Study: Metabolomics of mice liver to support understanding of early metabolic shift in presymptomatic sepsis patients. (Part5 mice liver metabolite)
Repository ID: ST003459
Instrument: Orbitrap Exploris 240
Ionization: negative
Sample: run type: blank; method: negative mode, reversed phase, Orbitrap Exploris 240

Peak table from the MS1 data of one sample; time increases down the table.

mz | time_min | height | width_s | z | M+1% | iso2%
458.862 | 9.09 | 4.1e4 | 16 | - | - | -
444.879 | 9.09 | 3.2e4 | 6 | - | - | -
152.978 | 9.09 | 3.1e4 | 7 | - | - | -
324.908 | 9.09 | 2.9e4 | 7 | - | - | -
477.778 | 9.09 | 2.8e4 | 20 | - | - | -
201.867 | 9.10 | 4.6e4 | 5 | - | - | -
576.863 | 9.10 | 3.8e4 | 32 | - | - | -
202.929 | 9.10 | 3.6e4 | 16 | - | - | -
203.074 | 9.10 | 3.2e4 | 9 | - | - | -
654.805 | 9.11 | 3.0e4 | 9 | - | - | -
452.923 | 9.12 | 3.7e4 | 16 | - | - | -
75.009 | 9.12 | 2.9e4 | 10 | - | - | -
285.940 | 9.12 | 2.8e4 | 13 | - | - | -
219.951 | 9.13 | 7.9e4 | 9 | - | - | -
384.861 | 9.13 | 6.3e4 | 20 | - | - | -
292.883 | 9.13 | 2.9e4 | 7 | - | - | -
542.248 | 9.14 | 1.0e5 | 3 | - | - | -
522.193 | 9.14 | 6.3e4 | 5 | - | - | -
348.839 | 9.14 | 3.5e4 | 8 | - | - | -
385.163 | 9.14 | 3.1e4 | 9 | - | - | -
102.934 | 9.15 | 7.3e4 | 8 | - | - | -
156.895 | 9.15 | 3.3e4 | 23 | - | - | -
293.179 | 9.16 | 4.8e4 | 15 | - | - | -
342.854 | 9.16 | 4.3e4 | 14 | - | - | -
454.135 | 9.16 | 3.7e4 | 4 | - | - | -
406.122 | 9.18 | 4.9e4 | 6 | - | - | -
274.960 | 9.18 | 4.3e4 | 7 | - | - | -
624.755 | 9.18 | 4.0e4 | 18 | - | - | -
538.827 | 9.18 | 3.7e4 | 8 | - | - | -
87.925 | 9.18 | 3.7e4 | 5 | - | - | -
248.922 | 9.18 | 3.5e4 | 5 | - | - | -
530.792 | 9.18 | 3.4e4 | 7 | - | - | -
124.891 | 9.18 | 3.1e4 | 8 | - | - | -
679.705 | 9.18 | 3.1e4 | 22 | - | - | -
228.897 | 9.18 | 3.0e4 | 5 | - | - | -
218.952 | 9.18 | 2.9e4 | 9 | - | - | -
181.907 | 9.18 | 2.7e4 | 5 | - | - | -
174.961 | 9.18 | 2.6e4 | 6 | - | - | -
567.158 | 9.19 | 7.4e4 | 3 | - | - | -
635.145 | 9.19 | 5.8e4 | 3 | - | - | -
416.151 | 9.19 | 4.7e4 | 5 | - | - | -
489.825 | 9.19 | 4.0e4 | 32 | - | - | -
233.890 | 9.19 | 3.8e4 | 47 | - | - | -
141.868 | 9.19 | 3.7e4 | 7 | - | - | -
321.872 | 9.19 | 3.6e4 | 5 | - | - | -
215.862 | 9.19 | 3.4e4 | 16 | - | - | -
147.935 | 9.19 | 3.1e4 | 7 | - | - | -
146.884 | 9.19 | 2.9e4 | 9 | - | - | -
173.876 | 9.19 | 2.9e4 | 7 | - | - | -
306.859 | 9.19 | 2.8e4 | 7 | - | - | -
396.092 | 9.19 | 2.7e4 | 3 | - | - | -
754.740 | 9.20 | 5.1e4 | 88 | - | - | -
474.781 | 9.20 | 4.9e4 | 33 | - | - | -
289.895 | 9.20 | 4.8e4 | 22 | - | - | -
308.864 | 9.20 | 4.7e4 | 52 | - | - | -
319.890 | 9.20 | 4.5e4 | 12 | - | - | -
271.228 | 9.20 | 4.0e4 | 5 | - | - | -
347.841 | 9.20 | 3.6e4 | 5 | - | - | -
398.887 | 9.20 | 3.4e4 | 22 | - | - | -
208.977 | 9.20 | 3.1e4 | 11 | - | - | -
260.917 | 9.21 | 4.4e4 | 36 | - | - | -
136.984 | 9.21 | 4.2e4 | 39 | - | - | -
147.942 | 9.21 | 3.8e4 | 54 | - | - | -
221.842 | 9.21 | 3.6e4 | 22 | - | - | -
176.949 | 9.21 | 3.4e4 | 7 | - | - | -
187.889 | 9.21 | 2.9e4 | 7 | - | - | -
355.849 | 9.22 | 3.5e4 | 14 | - | - | -
134.988 | 9.22 | 3.2e4 | 8 | - | - | -
190.923 | 9.22 | 3.2e4 | 7 | - | - | -
458.862 | 9.23 | 3.8e4 | 20 | - | - | -
793.691 | 9.23 | 3.1e4 | 8 | - | - | -
184.890 | 9.23 | 3.0e4 | 6 | - | - | -
532.789 | 9.23 | 2.4e4 | 5 | - | - | -
411.881 | 9.24 | 6.1e4 | 41 | - | - | -
598.854 | 9.24 | 4.2e4 | 66 | - | - | -
187.873 | 9.24 | 3.6e4 | 11 | - | - | -
402.066 | 9.25 | 6.0e4 | 3 | - | - | -
624.707 | 9.25 | 3.7e4 | 18 | - | - | -
533.139 | 9.25 | 3.0e4 | 4 | - | - | -
463.890 | 9.25 | 2.7e4 | 7 | - | - | -
450.842 | 9.25 | 2.6e4 | 7 | - | - | -
414.852 | 9.25 | 2.6e4 | 7 | - | - | -
520.162 | 9.26 | 9.7e4 | 4 | - | - | -
564.060 | 9.26 | 8.0e4 | 3 | - | - | -
431.107 | 9.26 | 7.9e4 | 4 | - | - | -
102.933 | 9.26 | 7.3e4 | 5 | - | - | -
472.072 | 9.26 | 5.6e4 | 3 | - | - | -
701.960 | 9.26 | 4.9e4 | 3 | - | - | -
436.046 | 9.26 | 4.3e4 | 3 | - | - | -
447.092 | 9.26 | 4.0e4 | 3 | - | - | -
396.077 | 9.26 | 3.6e4 | 3 | - | - | -
141.936 | 9.26 | 3.6e4 | 47 | - | - | -
328.891 | 9.26 | 3.5e4 | 14 | - | - | -
500.103 | 9.26 | 3.4e4 | 3 | - | - | -
479.106 | 9.26 | 3.3e4 | 3 | - | - | -
444.879 | 9.26 | 3.1e4 | 8 | - | - | -
367.906 | 9.27 | 1.0e5 | 9 | - | - | -
470.074 | 9.27 | 8.7e4 | 3 | - | - | -
257.920 | 9.27 | 5.4e4 | 57 | - | - | -
490.132 | 9.27 | 4.9e4 | 4 | - | - | -
